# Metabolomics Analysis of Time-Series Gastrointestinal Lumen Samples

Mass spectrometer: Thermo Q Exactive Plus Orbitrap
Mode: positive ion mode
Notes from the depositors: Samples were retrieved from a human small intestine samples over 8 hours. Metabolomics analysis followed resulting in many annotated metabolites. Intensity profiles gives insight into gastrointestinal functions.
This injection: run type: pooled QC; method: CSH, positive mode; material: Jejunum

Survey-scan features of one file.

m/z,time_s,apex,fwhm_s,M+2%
210.1710,27,2.5e5,2,-
352.2341,27,2.3e5,4,-
223.1552,27,2.3e5,2,-
209.1393,27,2.2e5,2,-
124.1127,27,2.2e5,3,-
317.1589,27,2.2e5,2,-
539.3252,27,2.1e5,2,-
207.0596,27,2.1e5,2,-
301.1637,27,2.0e5,2,-
355.1749,27,2.0e5,2,-
146.1546,27,1.9e5,3,-
271.1168,27,1.9e5,2,-
301.1197,27,1.9e5,5,-
217.1553,27,1.9e5,2,-
156.1390,27,1.8e5,3,-
203.1398,27,1.8e5,4,-
211.1449,27,1.8e5,2,-
218.1399,27,1.8e5,3,-
247.2029,27,1.7e5,2,-
565.3735,27,1.7e5,3,-
284.2081,27,1.7e5,5,-
351.1354,27,1.7e5,3,-
238.1661,27,1.7e5,3,-
260.1508,27,1.6e5,4,-
476.3087,27,1.6e5,4,-
200.1079,27,1.6e5,1,-
166.1234,27,1.6e5,2,-
258.1712,27,1.5e5,4,-
145.0766,27,1.5e5,2,-
299.1484,27,1.5e5,4,-
384.7739,27,1.5e5,2,-
188.1653,27,1.5e5,2,-
245.1388,27,1.4e5,3,-
329.1590,27,1.4e5,2,-
561.3604,27,1.4e5,1,-
251.1383,27,1.4e5,3,-
561.3415,27,1.4e5,4,-
165.0918,27,1.4e5,3,-
174.1134,27,1.4e5,2,-
137.0967,27,1.4e5,4,-
223.1187,27,1.4e5,2,-
285.1327,27,1.4e5,2,-
224.1503,27,1.3e5,2,-
226.1657,27,1.3e5,3,-
230.1405,27,1.2e5,3,-
235.1815,27,6.0e5,3,-
233.1870,27,5.7e5,2,-
263.1402,27,5.5e5,3,-
245.1871,27,5.1e5,3,-
279.1716,27,5.1e5,2,-
490.2659,27,4.0e5,2,-
246.1711,27,3.7e5,3,-
170.1547,27,3.3e5,3,-
142.1233,27,3.1e5,4,-
238.2026,27,2.8e5,2,-
563.3585,27,2.7e5,3,-
156.1027,27,2.2e5,2,-
153.0917,27,2.2e5,3,-
243.2078,27,2.2e5,2,-
231.1715,27,2.2e5,4,-
290.1974,27,2.1e5,3,-
135.1174,27,2.0e5,2,-
343.1748,27,1.9e5,2,-
581.3694,27,1.9e5,2,-
270.2190,27,1.9e5,2,-
290.1613,27,1.8e5,3,-
268.1765,27,1.7e5,2,-
432.2822,27,1.7e5,5,-
237.1710,27,1.5e5,2,-
306.2290,27,1.5e5,3,-
312.2031,27,1.4e5,2,-
278.1610,27,1.3e5,2,-
309.1819,27,1.2e5,3,-
186.1497,28,7.6e5,3,-
261.2186,28,5.9e5,2,-
310.2027,28,5.9e5,2,-
292.2132,28,3.8e5,2,-
336.2395,28,3.4e5,2,-
167.1074,28,2.8e5,3,-
264.1819,28,2.7e5,3,-
515.3178,28,2.1e5,3,-
238.1004,28,1.9e5,3,-
280.1761,28,1.9e5,4,-
274.1660,28,1.7e5,3,-
304.1770,28,1.6e5,3,-
169.1230,28,1.6e5,3,-
231.2076,28,1.5e5,2,-
252.1583,28,8.1e5,2,-
520.3318,28,6.2e5,2,-
467.2830,28,5.7e5,1,-
468.2836,28,5.2e5,2,-
129.3306,28,4.4e5,2,-
595.3511,28,4.1e5,2,-
383.2922,28,3.8e5,2,-
242.1761,28,3.7e5,3,-
366.2503,28,3.2e5,2,-
129.3338,28,3.1e5,2,-
358.2717,28,3.1e5,2,-
312.2183,28,2.8e5,3,-
593.3347,28,2.8e5,3,-
274.2025,28,2.7e5,3,-
288.2184,28,2.5e5,3,-
1043.5688,28,2.4e5,2,-
591.3193,28,2.4e5,3,-
211.1340,28,2.2e5,3,-
300.2181,28,2.2e5,2,-
151.1124,28,2.2e5,2,-
262.1661,28,2.1e5,4,-
169.0866,28,2.1e5,4,-
146.9809,28,1.7e5,12,-
120.5715,28,1.6e5,2,-
197.1180,28,1.6e5,2,-
380.2659,28,1.6e5,2,-
244.1556,28,1.5e5,3,-
243.1595,28,1.5e5,4,-
193.1231,28,1.4e5,3,-
326.2340,28,1.3e5,5,-
171.1021,28,1.3e5,2,-
133.1017,28,1.2e5,5,-
354.2138,29,8.4e5,2,-
166.1598,29,8.1e5,2,-
544.2706,29,4.5e5,2,-
333.1459,29,4.0e5,3,-
556.3331,29,3.3e5,2,-
538.2531,29,3.3e5,2,-
149.1332,29,3.2e5,2,-
318.1925,29,3.2e5,3,-
584.3461,29,2.6e5,2,-
234.1347,29,2.0e5,3,-
183.1388,29,2.0e5,1,-
330.2290,29,1.8e5,3,-
332.2084,29,1.6e5,3,-
272.1506,29,1.6e5,3,-
420.2612,29,1.6e5,2,-
487.3441,29,1.6e5,2,-
276.1819,29,1.5e5,4,-
567.3481,29,1.5e5,2,-
322.2236,29,1.4e5,3,-
272.1868,29,1.4e5,4,-
165.1281,29,1.4e5,2,-
179.1074,29,1.3e5,2,-
156.0775,29,1.2e5,6,-
248.1501,29,1.2e5,2,-
347.1616,29,7.0e5,3,-
149.0604,29,6.8e5,2,-
478.3024,29,4.3e5,2,-
245.2235,29,3.9e5,2,-
320.2081,29,3.8e5,3,-
214.0358,29,3.7e5,5,-
503.3033,29,3.3e5,2,-
186.2224,29,3.0e5,2,-
125.0740,29,3.0e5,2,-
211.0974,29,2.7e5,3,-
350.2556,29,2.6e5,8,-
201.1606,29,2.5e5,2,-
346.2240,29,2.4e5,3,-
274.1450,29,2.3e5,2,-
318.2288,29,2.0e5,4,-
125.0769,29,1.8e5,2,-
304.2133,29,1.6e5,7,-
348.2397,29,1.6e5,3,-
316.2133,29,1.5e5,4,-
404.2659,29,1.4e5,3,-
292.1767,29,1.2e5,4,-
315.1352,30,6.9e5,3,-
252.2181,30,6.3e5,2,-
495.3813,30,5.4e5,3,-
311.1478,30,4.6e5,2,-
331.2969,30,4.2e5,2,-
227.1651,30,3.9e5,3,-
362.2187,30,3.0e5,2,-
225.1494,30,2.5e5,3,-
455.2271,30,2.3e5,2,-
481.3296,30,2.2e5,2,-
317.2813,30,2.2e5,2,-
138.1282,30,2.2e5,4,-
260.1869,30,1.7e5,4,-
346.2602,30,1.7e5,3,-
281.1759,30,1.6e5,2,-
280.2647,30,1.5e5,6,-
376.2351,30,1.4e5,3,-
332.2447,30,1.3e5,5,-
390.2506,30,1.3e5,3,-
540.3375,30,7.7e5,2,-
163.1487,30,7.3e5,2,-
558.3481,30,6.7e5,2,-
181.1594,30,5.6e5,2,-
356.2445,30,5.2e5,2,-
402.2865,30,5.2e5,1,-
345.3128,30,4.4e5,2,-
288.2295,30,4.1e5,2,-
269.1760,30,3.8e5,3,-
1009.5811,30,3.2e5,1,-
338.2340,30,3.1e5,2,-
124.1126,30,2.8e5,2,-
245.1759,30,2.7e5,2,-
472.3058,30,2.7e5,3,-
411.3234,30,2.5e5,2,-
173.1332,30,2.3e5,1,-
420.2971,30,2.2e5,3,-
